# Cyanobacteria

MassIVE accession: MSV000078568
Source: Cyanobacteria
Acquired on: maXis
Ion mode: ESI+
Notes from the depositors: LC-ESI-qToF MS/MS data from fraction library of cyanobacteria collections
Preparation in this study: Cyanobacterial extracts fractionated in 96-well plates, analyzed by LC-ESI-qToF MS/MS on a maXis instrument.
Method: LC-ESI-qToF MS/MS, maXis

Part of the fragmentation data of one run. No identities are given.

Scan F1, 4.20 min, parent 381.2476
130.0788:8
151.1228:10
173.1384:8
175.1500:8
303.1581:10
323.1563:9
325.2181:9
354.2430:9
379.1904:14
379.2464:100

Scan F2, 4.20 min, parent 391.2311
155.0848:38
164.1056:58
178.9872:46
267.0863:42
345.1811:46
349.1957:78
350.1844:47
368.8296:39
370.1981:43
389.2293:100

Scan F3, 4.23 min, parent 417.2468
287.2131:13
328.1969:18
342.1631:15
371.1538:14
373.2025:14
383.2204:15
414.2498:17
415.1392:16
415.2076:24
415.2424:100

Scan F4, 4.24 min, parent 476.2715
140.1844:9
261.9785:9
316.9116:9
341.1699:11
365.1390:9
369.2691:9
370.2372:9
427.3217:12
473.3225:10
474.2729:100

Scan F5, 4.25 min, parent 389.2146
144.0133:38
249.1834:62
280.9409:47
291.1965:55
293.2037:43
301.1904:43
327.2275:100
335.2539:57
359.2309:41
387.2149:61

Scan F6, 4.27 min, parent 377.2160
157.1061:70
211.1066:55
241.1845:58
259.1322:55
273.1827:63
317.2103:82
331.1395:57
360.2232:56
375.2174:100
375.2447:56

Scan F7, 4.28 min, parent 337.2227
121.0966:7
147.1129:9
147.1298:9
149.1353:7
185.1279:8
193.1245:7
199.1529:7
207.1372:8
277.2136:15
335.2187:100

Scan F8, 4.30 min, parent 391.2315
149.0266:27
179.1439:24
259.1736:25
271.9832:24
293.1966:24
331.1849:65
361.6634:30
365.1643:54
373.1603:25
389.2315:100

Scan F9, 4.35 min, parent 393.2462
163.0074:14
167.0398:10
193.1217:12
238.1187:11
303.2347:10
310.0265:10
315.1935:20
363.1660:10
365.1669:17
391.2465:100

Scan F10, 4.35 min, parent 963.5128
329.1413:15
347.1526:58
348.1560:15
353.1690:14
365.1613:36
492.2839:16
512.3085:22
655.3493:100
656.3535:47
657.3529:16

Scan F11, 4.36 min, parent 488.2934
150.0919:31
164.1061:63
329.2588:42
332.2218:23
357.2551:19
360.2173:46
361.2185:19
473.3021:100
474.3026:42
486.2884:20

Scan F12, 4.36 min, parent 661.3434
333.1659:6
349.2002:34
350.2003:20
351.1840:7
353.1684:100
354.1736:25
355.1852:10
357.2022:15
623.3516:10
641.3658:10

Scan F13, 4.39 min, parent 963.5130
329.1442:20
347.1544:63
348.1544:13
353.1695:15
365.1629:35
492.2856:9
512.3094:38
655.3506:100
656.3525:54
661.3589:9

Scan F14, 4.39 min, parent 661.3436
331.1816:7
349.1979:40
350.2008:29
351.2012:7
351.2891:8
353.1701:100
353.3063:6
354.1724:20
355.1835:6
509.2911:6

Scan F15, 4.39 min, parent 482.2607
223.1321:32
291.1955:100
292.2002:39
329.1427:23
347.1534:33
348.1552:16
365.1635:13
381.2501:17
456.3243:22
468.2880:15

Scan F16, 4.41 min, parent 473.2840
341.2599:62
353.2574:27
360.2168:29
365.2569:22
426.3081:58
442.3051:100
443.3087:58
454.3050:23
470.2997:37
471.3020:32

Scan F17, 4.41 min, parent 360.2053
151.0907:18
164.1064:100
205.1243:24
241.1933:22
292.6786:19
300.1133:19
301.2131:31
332.2260:21
347.1457:22
358.2086:21

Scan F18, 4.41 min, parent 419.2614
121.0624:47
145.1017:33
174.0479:34
189.0229:33
248.0909:33
280.2437:37
349.6896:36
416.2515:34
417.2232:34
417.2585:100

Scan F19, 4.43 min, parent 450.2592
223.1237:9
306.2072:8
307.2153:11
337.2614:9
349.2655:9
404.2698:11
408.3004:100
418.2856:10
432.2635:12
436.2960:75

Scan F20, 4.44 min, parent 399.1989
109.1036:13
119.0837:16
319.2362:12
339.1926:100
340.1988:36
341.1946:13
352.2043:13
357.2022:17
381.2406:15
382.2436:16

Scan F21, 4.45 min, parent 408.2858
165.1091:9
291.1899:8
331.1894:100
332.1898:47
333.2076:22
338.2758:10
372.1812:9
405.2534:9
406.2191:9
406.2644:11

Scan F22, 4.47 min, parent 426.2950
276.0786:44
349.1926:55
353.2557:49
354.2542:58
373.2314:59
391.2435:85
397.2734:43
409.3058:100
410.2614:54
423.7614:43

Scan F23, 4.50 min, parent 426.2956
331.1850:38
347.1519:27
348.1531:28
353.2592:55
357.1985:24
365.1599:37
383.1685:25
391.2451:31
409.3054:100
423.2704:42

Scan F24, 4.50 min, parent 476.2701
149.1283:46
209.0813:42
230.1413:48
242.1778:45
397.2064:55
408.3132:51
455.3212:61
473.3038:51
474.2704:100
474.3051:90

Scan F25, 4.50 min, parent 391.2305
151.0715:54
164.1099:57
179.0672:75
219.0827:56
273.1554:72
315.1572:68
347.1512:86
350.2096:53
365.1663:77
389.2285:100

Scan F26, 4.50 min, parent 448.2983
117.0556:12
164.1074:84
165.1095:14
290.2106:36
318.2065:100
319.2116:15
404.2686:34
420.2646:12
431.2899:22
432.2691:29

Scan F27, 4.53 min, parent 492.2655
164.1062:100
332.2215:61
346.2388:35
360.2188:41
361.1892:46
361.2187:29
374.2298:30
375.1941:30
473.3004:97
474.2983:55

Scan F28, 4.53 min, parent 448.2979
164.1068:100
165.1120:15
265.1353:10
290.2162:28
318.2055:94
319.2089:20
404.2645:16
424.3130:14
431.2957:20
446.3012:14

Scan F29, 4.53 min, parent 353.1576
163.1094:100
165.0877:64
169.1059:64
289.1782:62
291.1947:98
307.1881:66
312.0276:71
337.1812:74
351.1757:70
351.2137:95

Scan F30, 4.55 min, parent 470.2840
203.1178:12
341.2592:100
342.2620:23
369.2520:10
383.2702:21
425.2807:40
426.3105:25
442.3077:45
443.3093:22
452.2908:11

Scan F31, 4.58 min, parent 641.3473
315.1691:4
331.1881:100
332.1929:28
333.1983:13
347.1536:4
349.1456:5
365.1626:5
377.1703:5
385.2522:5
490.2653:4

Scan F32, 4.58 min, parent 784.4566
331.1876:100
332.1924:30
428.2730:7
470.2953:9
474.2721:9
476.2918:11
477.2968:9
490.2634:10
492.2851:60
493.2880:15

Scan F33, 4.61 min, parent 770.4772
184.0251:7
211.1467:8
308.2253:9
317.2086:100
318.2127:14
474.2715:8
476.2885:53
477.2920:21
478.2912:12
768.4860:9

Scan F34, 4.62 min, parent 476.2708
164.1056:100
165.1113:38
332.2184:53
333.2322:28
360.2197:76
361.2221:37
427.3131:29
443.2853:30
473.3014:66
474.3058:29

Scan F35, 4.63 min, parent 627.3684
315.1643:34
317.2086:24
331.1862:100
332.1924:30
333.1722:39
334.2051:11
335.2210:14
351.1870:16
609.3724:12
610.3941:11

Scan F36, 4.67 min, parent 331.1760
110.0663:28
149.0810:28
163.1527:32
164.1061:100
180.0460:31
253.1482:39
315.1611:38
329.1731:28
329.2053:49
329.2402:65

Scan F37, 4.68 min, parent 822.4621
332.1742:13
350.1731:17
360.1621:16
512.3119:100
513.3143:25
528.2713:33
529.2775:16
546.2945:18
636.3630:13
654.3809:24

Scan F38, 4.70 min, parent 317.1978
164.1433:7
277.2784:4
299.2634:100
300.2676:14
315.2927:5

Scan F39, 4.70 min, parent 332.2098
119.1074:25
132.1101:20
149.1128:22
157.1627:25
164.1427:100
209.1378:24
277.2763:20
282.6923:24
315.2311:71
316.2365:37

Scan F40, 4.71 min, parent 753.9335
164.1414:10
341.2573:61
341.7607:26
425.3337:33
425.8368:18
509.4081:100
509.9112:45
510.4078:16
510.9160:8
511.9052:9

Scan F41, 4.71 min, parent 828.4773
340.1893:3
489.3631:4
512.4190:100
513.4236:35
514.4188:5
534.4076:15
535.3959:4
790.6562:4
824.6677:6
825.6628:3

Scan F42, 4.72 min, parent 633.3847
89.0835:5
147.1837:5
174.1784:5
317.3452:10
319.2853:6
321.3109:7
339.3382:100
340.3401:38
341.3503:7
449.9636:5

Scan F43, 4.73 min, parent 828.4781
344.3386:10
492.4901:8
493.4874:5
512.5297:100
513.5328:30
514.5323:12
534.5223:7
553.6523:5
824.8612:5
826.8408:8

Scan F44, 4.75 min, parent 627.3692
315.2993:100
316.3012:19
317.3448:44
331.3295:48
332.3351:14
333.3176:67
334.3190:19
351.3333:26
591.6288:16
609.6459:27

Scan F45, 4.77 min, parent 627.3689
315.2982:100
316.3036:55
317.3447:54
331.3310:66
332.3350:21
333.3172:96
334.3206:37
351.3346:47
591.6204:15
609.6406:32

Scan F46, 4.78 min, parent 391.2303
225.2419:9
257.0311:10
279.2048:10
315.3051:10
317.3434:100
329.3895:13
331.2794:20
332.2834:9
333.3143:11
389.4312:31

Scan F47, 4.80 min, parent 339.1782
135.1367:34
167.1548:36
171.1884:54
301.3476:50
305.3396:39
309.3860:39
321.3131:58
323.3382:45
337.3154:57
337.3743:100

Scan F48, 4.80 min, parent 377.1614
221.2119:19
256.7214:16
315.2982:80
316.2993:60
319.3610:48
333.3161:100
334.3182:50
351.3320:22
352.3358:29
375.4075:28

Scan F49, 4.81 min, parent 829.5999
121.1532:18
131.1412:19
162.2030:20
275.3197:19
277.3349:44
371.4486:20
512.5286:100
513.5275:35
552.6414:30
577.6685:18

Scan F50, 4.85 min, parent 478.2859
243.1007:41
308.1998:34
314.2570:35
343.2941:34
399.3369:37
409.2736:37
418.2246:34
460.3961:45
475.4054:34
476.3896:100

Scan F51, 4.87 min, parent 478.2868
213.0593:12
309.1409:13
339.2464:20
377.2238:13
405.2220:15
407.2758:12
435.2566:15
461.7629:14
475.2805:12
476.2896:100

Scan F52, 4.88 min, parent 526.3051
174.0323:33
216.1350:28
222.1210:54
223.1299:36
344.1954:100
345.2004:36
447.2466:59
458.3097:36
497.3402:27
524.3051:82

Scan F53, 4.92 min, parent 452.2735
328.2029:31
353.2579:37
376.2746:25
394.2845:52
404.2700:29
408.2980:20
426.3120:100
427.3106:14
428.3239:42
436.2964:30

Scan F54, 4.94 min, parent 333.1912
121.1078:5
261.1581:4
266.1311:4
271.1613:4
275.1965:4
277.2157:6
315.1625:7
316.1664:4
331.1272:4
331.1886:100

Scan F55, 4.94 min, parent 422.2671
171.0909:8
225.1387:9
335.2437:12
337.2664:9
378.2879:11
379.2775:10
394.2875:22
396.3018:100
397.3029:21
404.2779:10

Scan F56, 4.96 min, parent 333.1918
109.1018:6
257.1855:5
315.1682:5
331.1885:100

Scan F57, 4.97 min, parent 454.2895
353.2586:50
354.2586:18
376.2760:24
394.2859:39
404.2686:23
426.3132:100
427.3166:37
428.3264:70
429.3318:24
436.2973:21

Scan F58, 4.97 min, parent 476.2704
147.0919:39
207.1435:38
311.1813:44
332.2298:39
349.1620:39
360.2207:37
407.1239:43
407.2774:100
432.2723:70
474.2771:76

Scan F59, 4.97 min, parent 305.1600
121.0685:68
123.0848:80
163.1019:70
165.1313:88
172.0692:82
195.0733:92
213.1062:92
283.1471:75
301.1045:75
303.2311:100

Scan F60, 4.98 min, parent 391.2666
201.9548:54
232.0262:50
258.1534:50
275.2032:70
317.2101:76
331.2622:67
349.1753:55
367.1783:100
371.7328:53
389.2423:63

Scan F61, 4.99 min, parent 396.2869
185.1052:35
211.1219:41
241.1690:50
317.2071:100
325.2622:40
335.1927:37
349.2563:47
378.2911:75
379.2766:42
394.2714:38

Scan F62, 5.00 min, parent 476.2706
105.0735:31
156.0976:34
168.0387:43
215.0510:30
220.1324:30
323.6751:30
359.1667:41
407.2768:100
409.2963:30
474.2722:38

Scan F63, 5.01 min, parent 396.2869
157.0767:50
188.0943:50
197.1080:47
293.2015:48
317.2047:68
335.2480:61
349.2636:65
361.2666:67
378.2891:98
379.2717:100

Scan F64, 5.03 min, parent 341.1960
131.0868:19
143.0930:17
156.0854:16
200.1066:17
220.0471:17
243.1357:16
263.1333:18
303.6687:20
323.2004:100
339.1603:20

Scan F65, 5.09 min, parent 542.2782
161.0547:84
164.1099:77
223.1339:75
336.6932:91
343.1988:100
408.2811:72
451.2780:81
490.2036:83
540.2721:77
540.3369:98

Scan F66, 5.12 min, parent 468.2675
288.0977:55
332.1583:73
333.1683:32
355.2051:50
367.2024:41
408.2246:37
422.2800:44
425.2300:32
440.2917:100
442.3083:91

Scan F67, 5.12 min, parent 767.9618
424.2618:22
425.2658:19
425.7668:22
515.3291:100
515.8280:92
516.3259:65
516.8218:28
517.3249:23
523.3138:33
523.8154:39

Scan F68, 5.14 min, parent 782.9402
164.1074:17
374.2326:15
440.2405:26
530.3088:14
531.3015:100
531.8029:82
532.3043:24
532.8069:14
533.3055:16
558.2658:20

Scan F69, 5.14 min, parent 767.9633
164.1089:22
425.2532:26
425.7706:18
515.3279:90
515.8284:49
516.3267:100
516.8291:23
517.3267:20
523.3169:29
523.8220:21

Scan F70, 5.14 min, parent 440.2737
227.1508:16
229.1334:17
239.1534:15
312.2458:14
365.2572:100
383.2702:38
384.2813:14
394.2875:22
412.2972:35
413.3033:14

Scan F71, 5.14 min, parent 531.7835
164.1063:9
346.2370:4
374.2336:6
422.2117:3
528.3315:100
529.3350:34

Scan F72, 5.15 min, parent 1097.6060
374.2313:4
526.3259:100
527.3285:28
528.3320:9
548.3055:5
594.3122:15
595.3112:5

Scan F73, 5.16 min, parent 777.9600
523.3185:100
523.8201:74
524.3200:32
524.8214:9
525.3145:4

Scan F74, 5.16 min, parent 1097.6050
374.2363:5
526.3245:100
527.3277:33
528.3301:6
548.3030:7
549.3051:4
561.3033:4
589.2970:7
594.3143:20
595.3181:4

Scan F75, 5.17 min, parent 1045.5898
542.2992:100
543.3022:37
544.2993:15

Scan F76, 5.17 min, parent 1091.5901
406.1657:29
526.3243:100
527.3344:13
542.2903:30
560.3012:17
588.2941:66
589.2923:20
594.3131:22
1045.6227:13
1046.6304:15

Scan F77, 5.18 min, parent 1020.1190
374.2328:51
487.3168:23
504.3425:32
505.3468:5
515.3283:13
515.8282:13
516.3254:11
516.8244:5
523.3173:100
523.8179:21

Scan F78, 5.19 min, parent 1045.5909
526.3224:6
542.2982:100
543.3027:39
544.3000:13
545.3027:3

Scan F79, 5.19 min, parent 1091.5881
406.1635:31
526.3239:100
527.3250:16
542.2894:36
543.2990:12
560.3002:33
588.2945:95
589.2972:45
1045.6201:23
1046.6232:20

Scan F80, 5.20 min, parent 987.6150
164.1060:47
346.2375:33
365.2591:49
374.2324:100
375.2362:33
484.3177:28
487.3193:62
488.3168:19
523.8096:22
526.3187:18

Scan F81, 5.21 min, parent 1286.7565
374.2302:18
516.3172:12
516.8224:18
526.8289:14
531.3035:100
531.8030:73
532.3063:40
533.3080:12
782.9761:16
783.4746:23

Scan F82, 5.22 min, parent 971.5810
332.1590:19
367.2007:18
374.2329:41
440.2915:36
441.2971:27
468.2853:100
469.2870:31
470.2975:20
487.3141:24
526.3245:20

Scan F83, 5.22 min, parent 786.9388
322.2123:23
487.3188:26
523.8192:21
531.3043:81
531.8052:100
532.3126:45
532.8085:28
533.3044:20
535.2949:22
536.3028:22

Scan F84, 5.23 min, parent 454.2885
311.2119:29
318.1803:25
351.2445:33
353.2537:33
354.2211:20
408.2993:87
426.3120:100
427.3162:28
436.2972:76
437.2961:19

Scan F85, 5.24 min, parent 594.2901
164.1057:7
187.0695:6
327.8423:6
374.2320:7
414.2464:6
484.2606:6
526.3257:100
527.3276:41
528.3347:25
548.3068:6

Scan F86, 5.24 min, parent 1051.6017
523.3227:19
523.8176:14
526.3262:28
542.2971:41
543.3004:67
544.3014:53
545.2931:25
546.3076:24
548.3076:100
549.3081:26

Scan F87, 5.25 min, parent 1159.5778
523.8417:13
526.3246:86
527.3237:30
560.3093:15
562.2924:14
564.2678:12
610.2765:100
611.2859:20
656.2776:39
657.2813:27

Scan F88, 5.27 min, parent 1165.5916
520.1468:6
524.3203:9
526.3249:100
527.3252:41
528.3252:7
610.2888:11
611.2769:8
615.2824:6
616.2843:10
658.2639:8

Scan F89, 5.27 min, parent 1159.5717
526.3251:100
527.3332:16
564.2665:29
610.2803:92
611.2814:36
653.2643:13
656.2840:46
1067.5992:21
1113.6018:27
1114.6123:12

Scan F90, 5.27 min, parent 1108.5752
423.1517:10
526.3228:49
527.3286:28
542.2866:14
602.2595:11
604.2727:11
605.2836:100
606.2896:35
607.2963:10
611.2986:23

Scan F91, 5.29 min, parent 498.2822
164.1037:17
212.1367:13
290.1651:14
291.1422:13
374.2385:16
408.2766:16
452.2958:20
477.2606:13
489.2983:13
496.3125:100

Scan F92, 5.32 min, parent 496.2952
121.0633:85
156.0788:93
211.0828:96
360.1456:79
416.1788:77
452.2870:87
474.2926:100
489.2873:85
489.7955:88
490.3009:64

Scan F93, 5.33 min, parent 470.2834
201.1008:39
295.2161:42
297.1927:65
354.2544:53
383.2714:71
424.2946:55
442.3051:100
452.2888:71
453.2911:39
468.2837:48

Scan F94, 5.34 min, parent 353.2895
102.0941:76
105.0674:75
153.0716:63
182.0890:80
219.0885:72
274.1906:99
290.1754:64
291.1695:73
332.6700:76
351.2861:100

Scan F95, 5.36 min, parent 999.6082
496.3156:93
497.3166:30
498.3187:6
523.3164:15
523.8171:11
524.3190:3
524.8198:3
526.3257:100
527.3271:35
528.3305:8

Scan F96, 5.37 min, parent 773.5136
371.7109:6
398.2672:100
399.2701:53
400.2711:8
432.2466:7
432.7592:7
476.2834:6
523.3182:69
523.8181:55
524.3196:21

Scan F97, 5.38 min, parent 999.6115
496.3144:100
497.3185:27
498.3172:8
523.3148:13
523.8157:11
524.3214:4
526.3243:95
527.3277:33
528.3284:8

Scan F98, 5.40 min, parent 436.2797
224.1282:18
266.1741:14
300.1718:21
306.2097:19
334.2289:32
335.2364:23
349.2681:18
391.2713:15
408.2997:100
409.3044:41

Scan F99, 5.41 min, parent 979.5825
344.2158:3
374.2314:4
487.3134:5
523.3167:14
523.8199:6
524.3222:4
526.3236:100
527.3278:34
528.3297:9

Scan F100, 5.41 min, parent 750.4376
164.1084:11
374.2327:7
432.2494:9
500.3189:6
523.3165:100
523.8160:86
524.3154:33
524.8255:9
525.3107:14
542.2814:5
